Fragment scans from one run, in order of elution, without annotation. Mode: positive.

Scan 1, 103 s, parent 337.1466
mz 312.3343 y 51; mz 303.2563 y 40; mz 292.0345 y 176; mz 278.0425 y 47; mz 268.0818 y 82; mz 267.0267 y 738; mz 249.9742 y 59; mz 249.0534 y 253; mz 233.9647 y 67; mz 231.0465 y 179; mz 220.9680 y 92; mz 206.1252 y 103; mz 205.0748 y 999; mz 202.9753 y 40; mz 193.0947 y 35; mz 190.0429 y 55; mz 189.0189 y 656; mz 143.0269 y 250

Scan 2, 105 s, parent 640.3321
mz 622.1625 y 275; mz 621.2154 y 136; mz 612.4023 y 167; mz 609.8857 y 179; mz 603.0155 y 97; mz 602.1730 y 118; mz 594.7592 y 151; mz 578.0814 y 140; mz 566.5643 y 112; mz 566.1205 y 95; mz 527.2051 y 618; mz 448.9297 y 132; mz 445.0086 y 128; mz 427.2735 y 119; mz 427.1156 y 220; mz 214.0781 y 921; mz 197.1293 y 190; mz 196.1371 y 999

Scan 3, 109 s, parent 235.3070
mz 220.0967 y 250; mz 217.0243 y 244; mz 207.9043 y 93; mz 207.0143 y 999; mz 203.8729 y 294; mz 193.9756 y 139; mz 193.0214 y 281; mz 192.1797 y 119; mz 191.0792 y 645; mz 189.9739 y 681; mz 189.1516 y 262; mz 176.0087 y 152; mz 175.0910 y 246; mz 165.0350 y 301; mz 159.0550 y 110; mz 157.9369 y 107; mz 150.9904 y 97; mz 130.9851 y 113

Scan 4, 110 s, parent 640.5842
mz 623.2954 y 161; mz 622.9853 y 116; mz 622.5521 y 89; mz 622.1564 y 146; mz 621.2439 y 109; mz 621.0522 y 167; mz 614.2950 y 100; mz 612.1988 y 135; mz 608.8956 y 103; mz 607.8979 y 90; mz 604.2415 y 110; mz 528.1743 y 106; mz 527.1649 y 200; mz 428.2195 y 126; mz 427.1740 y 271; mz 338.1156 y 99; mz 214.0954 y 378; mz 196.0476 y 999

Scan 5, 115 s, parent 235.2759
mz 219.9798 y 613; mz 217.1012 y 626; mz 208.1961 y 141; mz 207.9995 y 250; mz 207.0672 y 999; mz 201.0689 y 185; mz 199.0762 y 237; mz 193.0797 y 281; mz 191.0279 y 871; mz 189.9247 y 804; mz 189.0023 y 811; mz 175.9635 y 294; mz 175.0951 y 326; mz 165.0652 y 282; mz 162.0529 y 147; mz 133.0868 y 162; mz 118.9593 y 132; mz 113.1152 y 137

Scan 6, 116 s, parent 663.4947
mz 652.2150 y 28; mz 648.3279 y 41; mz 646.1378 y 55; mz 608.2820 y 385; mz 607.6703 y 53; mz 607.2915 y 999; mz 602.0775 y 31; mz 586.1446 y 29; mz 553.3452 y 34; mz 552.2269 y 325; mz 551.6741 y 32; mz 551.2393 y 679; mz 550.2410 y 48; mz 549.1289 y 63; mz 496.2116 y 43; mz 495.2234 y 146; mz 336.0772 y 26; mz 335.0983 y 36

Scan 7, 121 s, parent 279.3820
mz 276.7406 y 46; mz 263.1315 y 58; mz 262.0535 y 56; mz 261.0353 y 143; mz 259.9691 y 64; mz 252.0555 y 48; mz 245.2907 y 43; mz 234.0074 y 60; mz 219.9979 y 50; mz 219.0365 y 254; mz 206.0516 y 62; mz 201.0471 y 51; mz 182.0498 y 61; mz 180.0529 y 999; mz 168.0797 y 78; mz 153.0189 y 134; mz 148.1356 y 48; mz 121.1240 y 55

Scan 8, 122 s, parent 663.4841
mz 653.0915 y 25; mz 647.2429 y 21; mz 646.1012 y 32; mz 643.8159 y 35; mz 609.2533 y 57; mz 608.9537 y 25; mz 608.3190 y 259; mz 607.8346 y 22; mz 607.6592 y 37; mz 607.2808 y 999; mz 599.1292 y 16; mz 598.8500 y 22; mz 552.2695 y 195; mz 551.2705 y 562; mz 549.2406 y 19; mz 502.9904 y 17; mz 496.1816 y 60; mz 495.2747 y 140

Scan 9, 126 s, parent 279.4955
mz 263.1318 y 200; mz 261.9628 y 132; mz 261.1018 y 69; mz 260.2176 y 178; mz 243.0979 y 69; mz 236.2257 y 57; mz 219.0741 y 432; mz 217.1101 y 84; mz 214.0487 y 74; mz 205.0988 y 123; mz 200.9891 y 73; mz 189.1292 y 55; mz 182.0995 y 187; mz 180.0511 y 999; mz 163.1332 y 95; mz 153.0752 y 122; mz 150.0474 y 75; mz 148.0730 y 159

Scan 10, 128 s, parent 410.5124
mz 393.1537 y 63; mz 391.1779 y 31; mz 389.1600 y 40; mz 364.9997 y 36; mz 338.1328 y 42; mz 336.1396 y 50; mz 334.0826 y 51; mz 289.0768 y 180; mz 288.8386 y 90; mz 287.2637 y 31; mz 284.1539 y 184; mz 283.1380 y 999; mz 217.2044 y 58; mz 191.0535 y 57; mz 190.0436 y 406; mz 163.1133 y 44; mz 162.0807 y 199; mz 134.0735 y 55

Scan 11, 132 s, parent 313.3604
mz 303.1781 y 286; mz 296.3016 y 184; mz 295.9462 y 293; mz 295.0494 y 302; mz 267.0482 y 222; mz 257.2063 y 999; mz 253.9909 y 311; mz 251.9551 y 215; mz 250.9698 y 193; mz 239.9282 y 227; mz 239.1427 y 380; mz 227.2094 y 195; mz 219.1154 y 195; mz 196.0532 y 186; mz 173.2145 y 290; mz 172.2034 y 248; mz 123.1005 y 223; mz 109.0760 y 691

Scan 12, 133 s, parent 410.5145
mz 393.1291 y 39; mz 392.0937 y 42; mz 387.6981 y 67; mz 382.0795 y 38; mz 364.8677 y 37; mz 337.1760 y 36; mz 336.1321 y 67; mz 334.0454 y 43; mz 289.0424 y 365; mz 284.1838 y 181; mz 283.1541 y 999; mz 277.2511 y 43; mz 231.1486 y 55; mz 191.0443 y 144; mz 190.0533 y 633; mz 162.1026 y 348; mz 145.0217 y 47; mz 134.0914 y 98

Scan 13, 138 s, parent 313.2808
mz 297.0931 y 565; mz 296.1570 y 292; mz 292.8343 y 188; mz 277.1564 y 270; mz 276.8788 y 265; mz 257.1834 y 999; mz 251.9606 y 475; mz 239.0090 y 157; mz 236.1801 y 297; mz 230.9905 y 176; mz 227.0532 y 163; mz 222.0221 y 191; mz 219.1522 y 272; mz 200.9594 y 427; mz 187.1844 y 282; mz 155.8658 y 207; mz 151.0521 y 245; mz 126.0191 y 343

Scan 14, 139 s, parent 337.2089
mz 321.3520 y 82; mz 320.0600 y 105; mz 267.9918 y 75; mz 267.0275 y 680; mz 249.1275 y 51; mz 249.0002 y 332; mz 232.0728 y 80; mz 231.0343 y 247; mz 221.0838 y 183; mz 206.0466 y 157; mz 205.0636 y 999; mz 203.0924 y 50; mz 190.0017 y 73; mz 188.9987 y 874; mz 144.0885 y 44; mz 143.0520 y 234; mz 135.0823 y 49; mz 115.0572 y 51

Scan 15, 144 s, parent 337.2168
mz 321.2207 y 93; mz 318.9510 y 79; mz 308.0532 y 40; mz 303.2640 y 79; mz 292.1911 y 39; mz 268.0461 y 118; mz 267.0308 y 789; mz 250.0702 y 71; mz 249.0188 y 371; mz 231.0316 y 268; mz 221.0602 y 132; mz 206.1050 y 184; mz 205.0532 y 999; mz 194.1464 y 35; mz 191.1003 y 37; mz 189.9969 y 86; mz 189.0396 y 778; mz 143.0461 y 352

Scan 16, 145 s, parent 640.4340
mz 623.9702 y 144; mz 622.9534 y 116; mz 622.0978 y 362; mz 613.2360 y 104; mz 612.3112 y 124; mz 579.1423 y 110; mz 578.0822 y 178; mz 577.2605 y 150; mz 576.0257 y 188; mz 566.1156 y 108; mz 527.1420 y 189; mz 444.9234 y 114; mz 427.1933 y 336; mz 402.0844 y 154; mz 313.9778 y 113; mz 214.1273 y 297; mz 197.0427 y 124; mz 196.1449 y 999

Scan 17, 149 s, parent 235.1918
mz 223.2718 y 127; mz 220.0374 y 271; mz 218.2742 y 156; mz 217.0452 y 178; mz 216.9358 y 497; mz 216.0200 y 136; mz 207.0164 y 999; mz 203.9713 y 235; mz 193.0932 y 125; mz 191.0807 y 785; mz 189.9501 y 223; mz 189.2019 y 217; mz 179.1738 y 261; mz 175.0780 y 129; mz 173.0553 y 209; mz 165.2016 y 229; mz 157.9103 y 254; mz 135.0951 y 120

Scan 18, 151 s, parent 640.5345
mz 624.0457 y 147; mz 622.8598 y 154; mz 621.0557 y 221; mz 613.2306 y 246; mz 612.3857 y 245; mz 602.9540 y 295; mz 600.8218 y 151; mz 595.9423 y 196; mz 593.8840 y 238; mz 577.9445 y 290; mz 573.8094 y 195; mz 547.9595 y 118; mz 527.2531 y 477; mz 477.0848 y 120; mz 427.1871 y 127; mz 310.0937 y 165; mz 214.1098 y 753; mz 196.0900 y 999

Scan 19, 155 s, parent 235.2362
mz 220.9691 y 257; mz 220.0052 y 318; mz 218.0846 y 272; mz 217.0626 y 737; mz 208.1472 y 149; mz 207.0623 y 999; mz 199.2094 y 132; mz 193.8926 y 358; mz 192.9547 y 337; mz 191.0795 y 340; mz 189.8983 y 515; mz 189.0424 y 185; mz 186.0529 y 196; mz 175.0916 y 367; mz 173.0977 y 217; mz 170.0234 y 145; mz 161.0765 y 128; mz 100.1155 y 177

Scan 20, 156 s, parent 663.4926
mz 647.3437 y 51; mz 646.9515 y 24; mz 646.2617 y 27; mz 645.9781 y 26; mz 609.3027 y 80; mz 608.3204 y 182; mz 607.6895 y 32; mz 607.2954 y 999; mz 599.8958 y 23; mz 553.2432 y 23; mz 552.8768 y 25; mz 552.2391 y 165; mz 551.6183 y 24; mz 551.2698 y 508; mz 550.2609 y 47; mz 549.3132 y 42; mz 495.2342 y 100; mz 336.1399 y 28

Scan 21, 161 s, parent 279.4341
mz 277.2093 y 56; mz 262.9369 y 42; mz 261.0562 y 134; mz 249.9749 y 78; mz 249.1451 y 48; mz 248.8531 y 66; mz 245.0471 y 46; mz 238.1111 y 63; mz 220.0069 y 322; mz 218.9980 y 257; mz 204.9956 y 65; mz 200.9333 y 51; mz 182.0557 y 83; mz 180.0338 y 999; mz 153.0019 y 43; mz 150.1045 y 39; mz 148.0262 y 50; mz 123.0918 y 42

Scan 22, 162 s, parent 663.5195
mz 645.8668 y 24; mz 644.3530 y 43; mz 634.2458 y 27; mz 617.3087 y 33; mz 609.2852 y 23; mz 608.2772 y 318; mz 607.6555 y 30; mz 607.2848 y 999; mz 583.3433 y 24; mz 553.2617 y 48; mz 552.2332 y 234; mz 551.2686 y 704; mz 550.2292 y 32; mz 549.1949 y 39; mz 529.0649 y 24; mz 496.2192 y 24; mz 495.2304 y 115; mz 337.1234 y 29

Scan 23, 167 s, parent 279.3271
mz 263.1282 y 59; mz 262.1154 y 61; mz 260.8774 y 51; mz 256.9906 y 50; mz 250.0877 y 31; mz 225.0220 y 35; mz 219.8773 y 69; mz 219.0262 y 305; mz 215.1191 y 60; mz 202.1493 y 34; mz 199.1153 y 37; mz 189.9281 y 44; mz 182.0347 y 124; mz 180.0381 y 999; mz 178.0660 y 45; mz 166.0888 y 42; mz 153.0656 y 128; mz 109.0712 y 48

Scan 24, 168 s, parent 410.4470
mz 393.1759 y 37; mz 391.1361 y 62; mz 387.4157 y 65; mz 366.0408 y 45; mz 341.2107 y 35; mz 336.1452 y 85; mz 334.1842 y 52; mz 289.0492 y 159; mz 288.8134 y 80; mz 288.1339 y 37; mz 285.2567 y 55; mz 284.1294 y 159; mz 283.1335 y 999; mz 213.0342 y 33; mz 190.0449 y 569; mz 163.0016 y 59; mz 162.0753 y 312; mz 134.1001 y 77

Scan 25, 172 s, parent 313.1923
mz 296.0323 y 121; mz 295.0541 y 281; mz 294.0750 y 87; mz 281.1265 y 118; mz 277.2095 y 66; mz 270.0092 y 83; mz 257.1973 y 175; mz 255.0206 y 103; mz 233.9907 y 57; mz 188.0135 y 999; mz 178.0457 y 304; mz 177.0423 y 892; mz 175.0571 y 214; mz 172.1584 y 102; mz 145.0730 y 804; mz 121.1588 y 107; mz 111.0538 y 60; mz 109.1257 y 301

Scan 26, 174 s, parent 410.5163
mz 391.0866 y 55; mz 389.1817 y 54; mz 367.0789 y 45; mz 366.0558 y 45; mz 363.8904 y 50; mz 340.2722 y 32; mz 333.9078 y 31; mz 329.2350 y 47; mz 289.1094 y 170; mz 288.7938 y 48; mz 284.1630 y 242; mz 283.1281 y 999; mz 252.9380 y 31; mz 191.0534 y 44; mz 190.0762 y 498; mz 162.0599 y 235; mz 157.0541 y 59; mz 134.1565 y 50

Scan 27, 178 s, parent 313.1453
mz 294.7766 y 174; mz 293.9988 y 86; mz 293.8034 y 100; mz 281.1159 y 84; mz 278.1779 y 96; mz 257.2033 y 395; mz 253.9303 y 100; mz 248.9410 y 121; mz 247.0842 y 106; mz 238.2405 y 227; mz 237.1778 y 96; mz 211.9509 y 107; mz 196.0838 y 141; mz 189.0263 y 198; mz 188.0511 y 416; mz 177.0804 y 999; mz 145.0953 y 307; mz 123.0551 y 88

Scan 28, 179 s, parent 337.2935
mz 321.1702 y 58; mz 320.0640 y 71; mz 319.2872 y 56; mz 295.1038 y 52; mz 268.0641 y 153; mz 267.0118 y 989; mz 250.0626 y 58; mz 249.0541 y 302; mz 232.1282 y 52; mz 231.0712 y 235; mz 221.0304 y 178; mz 206.0272 y 252; mz 205.0902 y 999; mz 190.0523 y 89; mz 189.0346 y 656; mz 143.9969 y 73; mz 143.0601 y 206; mz 115.0539 y 48

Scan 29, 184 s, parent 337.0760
mz 321.3684 y 87; mz 319.1106 y 115; mz 300.0527 y 50; mz 274.0167 y 42; mz 268.1038 y 100; mz 267.0434 y 999; mz 250.0292 y 38; mz 249.0089 y 267; mz 236.1441 y 42; mz 231.0066 y 144; mz 221.0415 y 155; mz 206.0698 y 92; mz 205.0408 y 882; mz 203.0753 y 43; mz 190.0319 y 142; mz 189.0259 y 654; mz 149.0609 y 33; mz 143.0813 y 356

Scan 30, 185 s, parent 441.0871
mz 423.0506 y 323; mz 422.0393 y 307; mz 420.9117 y 124; mz 399.0137 y 125; mz 398.0310 y 271; mz 397.0251 y 451; mz 396.0256 y 999; mz 394.0270 y 128; mz 383.0169 y 124; mz 382.0467 y 154; mz 370.1192 y 150; mz 365.0849 y 147; mz 352.0021 y 136; mz 347.9037 y 132; mz 342.9763 y 213; mz 342.3065 y 187; mz 342.0676 y 216; mz 307.9795 y 151

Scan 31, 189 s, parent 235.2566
mz 221.2225 y 240; mz 220.1477 y 231; mz 219.8871 y 312; mz 219.1522 y 258; mz 218.0300 y 344; mz 217.1598 y 321; mz 213.8030 y 198; mz 211.9591 y 169; mz 209.2418 y 169; mz 206.9735 y 920; mz 193.9596 y 167; mz 191.0414 y 549; mz 189.9520 y 999; mz 189.0247 y 311; mz 178.1143 y 155; mz 176.1287 y 240; mz 164.9544 y 305; mz 133.1040 y 243

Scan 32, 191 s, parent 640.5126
mz 630.8346 y 132; mz 623.0311 y 220; mz 622.0225 y 465; mz 621.6998 y 211; mz 621.2339 y 134; mz 621.0129 y 175; mz 620.6526 y 192; mz 619.6157 y 146; mz 606.8168 y 140; mz 605.1709 y 135; mz 603.0203 y 289; mz 576.7725 y 141; mz 528.3531 y 208; mz 527.2617 y 414; mz 427.2491 y 337; mz 424.2096 y 170; mz 214.0817 y 568; mz 196.1359 y 999

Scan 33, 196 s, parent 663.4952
mz 647.2088 y 80; mz 646.2230 y 35; mz 646.0151 y 47; mz 645.6646 y 40; mz 644.8274 y 39; mz 644.0705 y 32; mz 609.8228 y 48; mz 609.3538 y 84; mz 608.2885 y 365; mz 607.8260 y 33; mz 607.3102 y 999; mz 552.2348 y 222; mz 551.2776 y 495; mz 550.2340 y 34; mz 549.1904 y 38; mz 496.1157 y 34; mz 495.2321 y 114; mz 438.9914 y 31

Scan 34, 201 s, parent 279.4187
mz 263.2121 y 99; mz 261.2376 y 111; mz 260.9543 y 92; mz 259.9507 y 221; mz 251.0314 y 79; mz 249.0336 y 66; mz 248.1865 y 69; mz 247.8680 y 104; mz 243.0946 y 70; mz 231.1213 y 58; mz 220.0434 y 414; mz 218.9927 y 292; mz 201.0239 y 86; mz 182.0540 y 131; mz 180.0447 y 999; mz 153.0613 y 95; mz 148.0358 y 79; mz 139.0605 y 95

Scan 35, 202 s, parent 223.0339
mz 207.9278 y 96; mz 205.9615 y 129; mz 205.1086 y 155; mz 204.1232 y 163; mz 203.1212 y 982; mz 195.0227 y 97; mz 190.9592 y 95; mz 178.0656 y 178; mz 164.8965 y 85; mz 164.1709 y 250; mz 163.1074 y 999; mz 161.1776 y 246; mz 160.9664 y 93; mz 149.1544 y 90; mz 147.1266 y 135; mz 134.0356 y 113; mz 133.0894 y 148; mz 125.1432 y 98

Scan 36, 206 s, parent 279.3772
mz 262.9769 y 53; mz 262.0278 y 106; mz 261.1231 y 129; mz 260.0282 y 163; mz 252.1110 y 58; mz 249.1131 y 54; mz 243.1799 y 51; mz 230.0917 y 82; mz 220.0185 y 170; mz 219.0101 y 135; mz 201.0012 y 115; mz 199.0853 y 61; mz 182.0667 y 132; mz 180.0703 y 999; mz 173.1752 y 89; mz 153.1062 y 55; mz 150.0128 y 63; mz 120.8904 y 60

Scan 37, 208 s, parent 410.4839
mz 393.3315 y 61; mz 391.9659 y 44; mz 391.0677 y 74; mz 390.6703 y 42; mz 383.0619 y 43; mz 365.1614 y 88; mz 336.9766 y 48; mz 290.0592 y 93; mz 289.0604 y 181; mz 288.7437 y 62; mz 288.2268 y 64; mz 284.1550 y 183; mz 283.1483 y 999; mz 191.0362 y 100; mz 190.0536 y 610; mz 162.0829 y 312; mz 134.1310 y 63; mz 119.0530 y 46

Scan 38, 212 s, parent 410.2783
mz 392.9628 y 67; mz 391.8892 y 34; mz 391.1541 y 80; mz 388.4606 y 48; mz 387.8715 y 47; mz 367.0839 y 42; mz 365.0392 y 50; mz 348.1924 y 42; mz 334.1361 y 61; mz 299.9906 y 33; mz 289.0117 y 200; mz 284.1415 y 186; mz 283.1393 y 999; mz 191.0471 y 67; mz 190.0587 y 543; mz 183.0844 y 46; mz 162.0886 y 392; mz 134.1277 y 102

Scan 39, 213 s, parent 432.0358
mz 416.0014 y 149; mz 415.1098 y 999; mz 413.9005 y 186; mz 412.0452 y 202; mz 411.0841 y 155; mz 409.0410 y 158; mz 403.3231 y 157; mz 401.4955 y 176; mz 396.9716 y 940; mz 396.0664 y 198; mz 358.2374 y 230; mz 321.0815 y 125; mz 319.9533 y 153; mz 311.0706 y 286; mz 310.1061 y 433; mz 296.9460 y 202; mz 282.0514 y 129; mz 256.9738 y 161

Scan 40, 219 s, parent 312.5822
mz 294.9883 y 23; mz 294.0054 y 12; mz 292.9726 y 29; mz 257.0536 y 15; mz 230.9932 y 17; mz 189.0507 y 70; mz 188.0050 y 584; mz 178.0800 y 99; mz 177.0532 y 999; mz 176.0957 y 16; mz 175.0776 y 48; mz 162.0258 y 13; mz 149.1469 y 12; mz 146.0224 y 64; mz 145.0475 y 575; mz 123.0827 y 11; mz 117.0590 y 45

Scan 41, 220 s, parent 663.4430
mz 653.9172 y 50; mz 647.2067 y 42; mz 646.0598 y 67; mz 643.8923 y 52; mz 626.9213 y 78; mz 625.7130 y 53; mz 619.0392 y 43; mz 618.0432 y 52; mz 608.2528 y 392; mz 607.7340 y 54; mz 607.2850 y 999; mz 601.9438 y 43; mz 552.3160 y 205; mz 551.2439 y 588; mz 550.2586 y 42; mz 549.1804 y 75; mz 509.0788 y 40; mz 495.2289 y 159

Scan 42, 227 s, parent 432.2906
mz 416.2096 y 240; mz 415.1692 y 999; mz 414.1510 y 87; mz 412.9976 y 74; mz 405.0485 y 55; mz 397.0746 y 90; mz 389.8934 y 94; mz 384.9829 y 48; mz 340.9902 y 106; mz 337.0517 y 82; mz 323.0059 y 45; mz 296.9925 y 123; mz 259.0361 y 298; mz 258.0287 y 186; mz 257.0439 y 684; mz 241.0458 y 58; mz 174.0648 y 200; mz 139.0279 y 55

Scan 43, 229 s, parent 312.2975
mz 296.9315 y 126; mz 295.2827 y 153; mz 295.0540 y 202; mz 294.0831 y 194; mz 292.9966 y 548; mz 276.9814 y 471; mz 269.0930 y 123; mz 259.0363 y 351; mz 256.9601 y 203; mz 248.9968 y 307; mz 224.9822 y 130; mz 217.0151 y 249; mz 195.0389 y 162; mz 188.0423 y 619; mz 178.0193 y 129; mz 177.0118 y 999; mz 145.9864 y 134; mz 145.0368 y 593

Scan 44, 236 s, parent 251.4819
mz 235.0207 y 202; mz 233.0961 y 99; mz 209.0140 y 17; mz 208.0327 y 124; mz 207.0479 y 999; mz 189.0402 y 38; mz 160.9953 y 12

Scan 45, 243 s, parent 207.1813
mz 189.1778 y 87; mz 187.1119 y 999; mz 179.9601 y 285; mz 165.1765 y 106; mz 151.0843 y 249; mz 148.9598 y 190; mz 107.0349 y 468; mz 103.0490 y 54

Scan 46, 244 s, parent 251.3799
mz 235.0356 y 57; mz 234.1095 y 23; mz 233.0371 y 268; mz 232.1197 y 92; mz 220.9885 y 11; mz 215.0919 y 10; mz 214.9054 y 12; mz 208.0643 y 141; mz 207.0312 y 999; mz 206.0080 y 15; mz 205.0814 y 17; mz 193.1380 y 12; mz 188.9755 y 116; mz 176.1925 y 13; mz 149.9607 y 29

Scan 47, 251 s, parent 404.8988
mz 388.9414 y 17; mz 387.9866 y 26; mz 387.1889 y 42; mz 386.2306 y 60; mz 386.0174 y 58; mz 385.3216 y 25; mz 385.1526 y 132; mz 373.0820 y 15; mz 345.9971 y 12; mz 344.8972 y 12; mz 300.0222 y 13; mz 266.1369 y 150; mz 265.1558 y 999; mz 264.1082 y 24; mz 263.1057 y 283; mz 255.1745 y 20; mz 247.0869 y 22; mz 245.0796 y 105

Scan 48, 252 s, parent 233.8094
mz 220.0616 y 186; mz 217.0361 y 999; mz 206.9706 y 320; mz 206.1978 y 82; mz 205.2148 y 95; mz 205.0822 y 377; mz 202.9858 y 107; mz 193.0277 y 194; mz 191.0305 y 428; mz 189.9999 y 151; mz 189.0930 y 176; mz 187.1753 y 75; mz 175.9619 y 76; mz 163.0464 y 75; mz 159.0645 y 237; mz 157.9929 y 74; mz 150.9583 y 136; mz 131.1468 y 135

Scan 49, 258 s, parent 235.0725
mz 218.9927 y 477; mz 217.1080 y 385; mz 216.9548 y 867; mz 215.0940 y 393; mz 207.0843 y 559; mz 206.0216 y 178; mz 205.0840 y 396; mz 199.1264 y 272; mz 192.9683 y 438; mz 190.9529 y 772; mz 189.9398 y 460; mz 189.0210 y 999; mz 175.0844 y 269; mz 173.0296 y 352; mz 161.0210 y 234; mz 159.0707 y 450; mz 151.0568 y 566; mz 147.8344 y 193

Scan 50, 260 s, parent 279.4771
mz 263.0219 y 43; mz 262.0265 y 131; mz 261.0128 y 999; mz 245.0578 y 71; mz 244.0285 y 139; mz 243.0243 y 730; mz 233.0761 y 28; mz 227.0818 y 10; mz 226.0810 y 40; mz 225.0557 y 220; mz 217.1637 y 21; mz 215.0940 y 27; mz 203.0478 y 11; mz 199.0610 y 28; mz 189.1131 y 11; mz 180.0575 y 17

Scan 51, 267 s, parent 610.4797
mz 593.9205 y 110; mz 592.9338 y 303; mz 591.9502 y 999; mz 591.0155 y 113; mz 574.9299 y 81; mz 573.9539 y 200; mz 556.9698 y 27; mz 555.9194 y 64; mz 537.9971 y 34; mz 531.0094 y 83; mz 529.9819 y 174; mz 528.9746 y 28; mz 511.9890 y 66; mz 493.9821 y 38; mz 476.9406 y 26; mz 450.0296 y 32; mz 443.9993 y 28; mz 333.9778 y 37

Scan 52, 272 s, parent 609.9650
mz 593.9678 y 78; mz 592.9156 y 358; mz 591.9557 y 999; mz 591.3200 y 77; mz 591.0488 y 166; mz 590.0149 y 295; mz 575.0151 y 76; mz 573.9645 y 200; mz 571.9546 y 39; mz 532.0092 y 44; mz 530.9509 y 83; mz 529.9760 y 275; mz 528.9772 y 55; mz 527.9794 y 84; mz 512.0499 y 40; mz 493.9915 y 38; mz 476.0149 y 43; mz 450.0295 y 55

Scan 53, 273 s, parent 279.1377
mz 262.0289 y 86; mz 261.0258 y 867; mz 259.0957 y 21; mz 244.0422 y 153; mz 243.0430 y 999; mz 235.1326 y 18; mz 234.0211 y 77; mz 233.0668 y 538; mz 225.0637 y 27; mz 219.0451 y 20; mz 217.1184 y 55; mz 216.0211 y 11; mz 215.0835 y 78; mz 205.0600 y 13; mz 189.0981 y 45; mz 180.0488 y 21

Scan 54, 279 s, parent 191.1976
mz 186.9271 y 225; mz 174.0793 y 999; mz 173.1152 y 285; mz 171.1354 y 27; mz 161.0529 y 433; mz 148.9904 y 343; mz 144.9904 y 395; mz 143.9594 y 287; mz 123.0815 y 375

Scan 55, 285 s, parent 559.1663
mz 541.9736 y 104; mz 540.9457 y 484; mz 539.7649 y 22; mz 500.9400 y 30; mz 499.9587 y 282; mz 498.9886 y 999; mz 498.0762 y 19; mz 497.0457 y 40; mz 368.0565 y 30; mz 366.9956 y 107; mz 366.1583 y 18; mz 365.9848 y 28; mz 365.0332 y 238; mz 349.9688 y 55; mz 348.9821 y 244; mz 338.9838 y 88; mz 323.0873 y 31; mz 219.0274 y 44

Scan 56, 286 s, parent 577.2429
mz 559.8860 y 125; mz 558.9009 y 719; mz 558.5598 y 114; mz 558.2463 y 60; mz 540.9127 y 68; mz 499.9344 y 51; mz 499.1259 y 42; mz 498.9320 y 103; mz 386.0110 y 192; mz 384.9751 y 999; mz 366.9770 y 57; mz 365.0287 y 99; mz 342.0067 y 46; mz 341.0450 y 186; mz 339.0403 y 98; mz 321.9550 y 34; mz 320.9762 y 38; mz 313.0579 y 37

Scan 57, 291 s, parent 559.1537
mz 541.9241 y 95; mz 540.9649 y 319; mz 540.1624 y 22; mz 539.8149 y 25; mz 500.0015 y 252; mz 498.9964 y 999; mz 497.0878 y 34; mz 366.9848 y 113; mz 366.0243 y 34; mz 365.0164 y 157; mz 360.1269 y 24; mz 349.9668 y 53; mz 348.9957 y 214; mz 338.9915 y 81; mz 322.9615 y 22; mz 296.9913 y 25; mz 285.0233 y 32; mz 218.9897 y 38

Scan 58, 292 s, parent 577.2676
mz 560.9937 y 137; mz 559.9745 y 217; mz 559.4423 y 49; mz 558.8901 y 726; mz 557.9966 y 135; mz 541.9412 y 54; mz 541.0641 y 66; mz 533.0015 y 106; mz 531.9586 y 110; mz 498.9919 y 110; mz 488.0405 y 49; mz 385.9877 y 202; mz 384.9954 y 999; mz 364.9545 y 136; mz 348.9662 y 54; mz 342.0199 y 50; mz 341.0197 y 190; mz 338.9697 y 138

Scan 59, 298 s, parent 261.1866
mz 244.0177 y 91; mz 243.0372 y 683; mz 233.0946 y 30; mz 218.0550 y 123; mz 217.0846 y 999; mz 215.0547 y 15; mz 189.0340 y 18

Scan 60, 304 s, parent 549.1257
mz 531.9604 y 32; mz 531.0085 y 120; mz 506.1398 y 17; mz 505.1543 y 22; mz 504.5511 y 32; mz 503.9739 y 297; mz 503.5229 y 70; mz 503.0520 y 999; mz 462.1287 y 70; mz 461.1291 y 233; mz 459.2057 y 11; mz 443.0871 y 14

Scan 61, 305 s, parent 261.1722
mz 244.0178 y 34; mz 243.0409 y 733; mz 242.1471 y 13; mz 235.0527 y 15; mz 234.0581 y 24; mz 233.0165 y 89; mz 232.0528 y 23; mz 219.9557 y 11; mz 219.0576 y 146; mz 218.0856 y 127; mz 217.0645 y 999; mz 216.1791 y 29; mz 215.0156 y 17; mz 191.0944 y 11

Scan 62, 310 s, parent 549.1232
mz 531.9789 y 41; mz 530.9998 y 103; mz 528.9663 y 15; mz 505.5467 y 17; mz 505.1303 y 38; mz 504.7102 y 11; mz 504.4693 y 23; mz 504.0082 y 335; mz 503.0490 y 999; mz 485.0427 y 11; mz 462.0508 y 44; mz 461.0887 y 185; mz 460.0385 y 12; mz 459.0564 y 11

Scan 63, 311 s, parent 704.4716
mz 686.0723 y 20; mz 651.0661 y 13; mz 572.1760 y 18; mz 533.0205 y 42; mz 532.0197 y 295; mz 531.0386 y 999; mz 530.0339 y 264; mz 529.0304 y 874; mz 528.0802 y 13; mz 517.1608 y 20; mz 515.0912 y 17; mz 514.0725 y 31; mz 513.0648 y 113; mz 512.0526 y 13; mz 511.0826 y 29; mz 494.0094 y 18; mz 492.9976 y 23

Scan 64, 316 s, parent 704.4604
mz 701.9789 y 35; mz 688.1624 y 31; mz 687.0566 y 78; mz 686.0557 y 55; mz 685.1599 y 64; mz 684.1708 y 69; mz 533.0436 y 63; mz 532.0245 y 254; mz 531.0439 y 999; mz 530.0260 y 293; mz 529.0424 y 850; mz 514.0696 y 38; mz 513.0344 y 75; mz 493.0369 y 29; mz 439.1145 y 35; mz 387.1388 y 29; mz 385.1708 y 23; mz 343.1123 y 25

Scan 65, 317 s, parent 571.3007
mz 554.9832 y 203; mz 554.0189 y 470; mz 543.0070 y 97; mz 542.0169 y 999; mz 541.0088 y 49; mz 529.0256 y 68; mz 526.0048 y 98; mz 525.0164 y 390; mz 524.0085 y 92; mz 511.0841 y 80; mz 510.0707 y 97; mz 501.0978 y 79; mz 498.9846 y 46; mz 494.1328 y 46; mz 379.0692 y 55; mz 348.9821 y 86; mz 336.9976 y 37; mz 324.9604 y 35

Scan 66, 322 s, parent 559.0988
mz 542.0116 y 95; mz 540.9611 y 344; mz 540.0382 y 70; mz 539.0095 y 93; mz 529.0225 y 104; mz 513.0580 y 62; mz 500.0269 y 199; mz 498.9834 y 794; mz 497.0760 y 66; mz 366.9840 y 67; mz 366.0193 y 56; mz 365.0202 y 136; mz 351.0136 y 67; mz 348.9952 y 166; mz 340.0212 y 287; mz 338.9867 y 999; mz 324.0374 y 64; mz 322.9989 y 132

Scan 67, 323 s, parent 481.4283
mz 465.0499 y 91; mz 464.0505 y 77; mz 463.1446 y 158; mz 439.0471 y 53; mz 438.0802 y 255; mz 437.1336 y 963; mz 434.0275 y 26; mz 419.1954 y 83; mz 418.1221 y 29; mz 395.0558 y 26; mz 394.0457 y 320; mz 393.0965 y 999; mz 376.9912 y 24; mz 246.9755 y 29; mz 237.0911 y 33; mz 236.1111 y 32; mz 235.0836 y 268; mz 191.0567 y 294

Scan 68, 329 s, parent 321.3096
mz 304.1271 y 190; mz 303.0937 y 999; mz 286.0318 y 129; mz 285.0826 y 868; mz 268.1479 y 68; mz 267.1002 y 738; mz 257.1434 y 145; mz 250.0877 y 40; mz 249.1406 y 209; mz 239.0408 y 70; mz 225.1971 y 64; mz 223.0860 y 43; mz 193.0918 y 94; mz 181.1464 y 164; mz 175.1564 y 85; mz 163.1188 y 93; mz 161.1091 y 78; mz 145.1096 y 44

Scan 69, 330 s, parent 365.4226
mz 349.1317 y 22; mz 348.1911 y 259; mz 347.1611 y 999; mz 331.1905 y 13; mz 330.1726 y 136; mz 329.1833 y 538; mz 312.1827 y 25; mz 311.1503 y 106; mz 294.1443 y 12; mz 293.0246 y 12; mz 287.1485 y 19; mz 249.1882 y 21; mz 221.0854 y 25; mz 207.1714 y 16; mz 203.1559 y 11; mz 189.1479 y 71; mz 147.1265 y 22; mz 141.1154 y 12

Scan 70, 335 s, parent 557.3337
mz 540.0274 y 119; mz 539.0161 y 288; mz 530.0273 y 59; mz 528.9977 y 186; mz 520.9802 y 61; mz 515.0260 y 57; mz 514.0220 y 278; mz 513.0438 y 999; mz 511.0794 y 66; mz 508.9979 y 36; mz 497.0634 y 42; mz 496.0300 y 102; mz 495.0595 y 380; mz 481.0085 y 39; mz 468.0742 y 38; mz 467.0817 y 135; mz 451.0598 y 40; mz 439.0753 y 44

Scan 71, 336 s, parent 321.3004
mz 304.0867 y 103; mz 303.1142 y 999; mz 302.1136 y 67; mz 286.1414 y 133; mz 285.1188 y 620; mz 268.1087 y 90; mz 267.1069 y 553; mz 257.1083 y 82; mz 250.0954 y 55; mz 249.1248 y 140; mz 239.1382 y 72; mz 225.0916 y 49; mz 193.1307 y 45; mz 181.1394 y 126; mz 175.0919 y 81; mz 163.0860 y 121; mz 161.1058 y 83; mz 145.1535 y 42

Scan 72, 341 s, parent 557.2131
mz 541.0424 y 193; mz 539.9664 y 143; mz 538.9966 y 481; mz 538.0549 y 659; mz 529.0279 y 194; mz 514.0220 y 304; mz 513.0261 y 999; mz 512.0756 y 282; mz 511.0563 y 138; mz 510.0705 y 219; mz 497.0626 y 92; mz 496.0380 y 171; mz 495.0621 y 418; mz 494.0387 y 187; mz 468.1032 y 140; mz 467.0927 y 322; mz 466.0937 y 714; mz 338.9734 y 95

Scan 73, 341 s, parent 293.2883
mz 276.0292 y 139; mz 275.0433 y 999; mz 258.0714 y 170; mz 257.0493 y 985; mz 249.0673 y 13; mz 248.0980 y 14; mz 247.0900 y 92; mz 240.0701 y 15; mz 239.0299 y 102; mz 231.1537 y 61; mz 229.1146 y 74; mz 219.0958 y 12; mz 213.1339 y 15; mz 203.1024 y 29

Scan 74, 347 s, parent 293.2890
mz 276.9594 y 14; mz 276.0667 y 119; mz 275.7213 y 17; mz 275.0505 y 999; mz 258.0787 y 192; mz 257.0621 y 994; mz 247.1075 y 67; mz 240.0196 y 16; mz 239.0773 y 104; mz 232.0976 y 19; mz 231.0267 y 34; mz 229.0947 y 27; mz 213.0536 y 30

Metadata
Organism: Fungi
Mass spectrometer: amaZon X
Preparation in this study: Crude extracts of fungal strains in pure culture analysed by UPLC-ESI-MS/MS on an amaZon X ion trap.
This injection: setting: root endosphere isolate; material: crude extract of pure fungal culture; method: UPLC-ESI-MS/MS, amaZon X
Data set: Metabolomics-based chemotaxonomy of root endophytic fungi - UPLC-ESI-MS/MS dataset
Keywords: Endophytes, Fungi
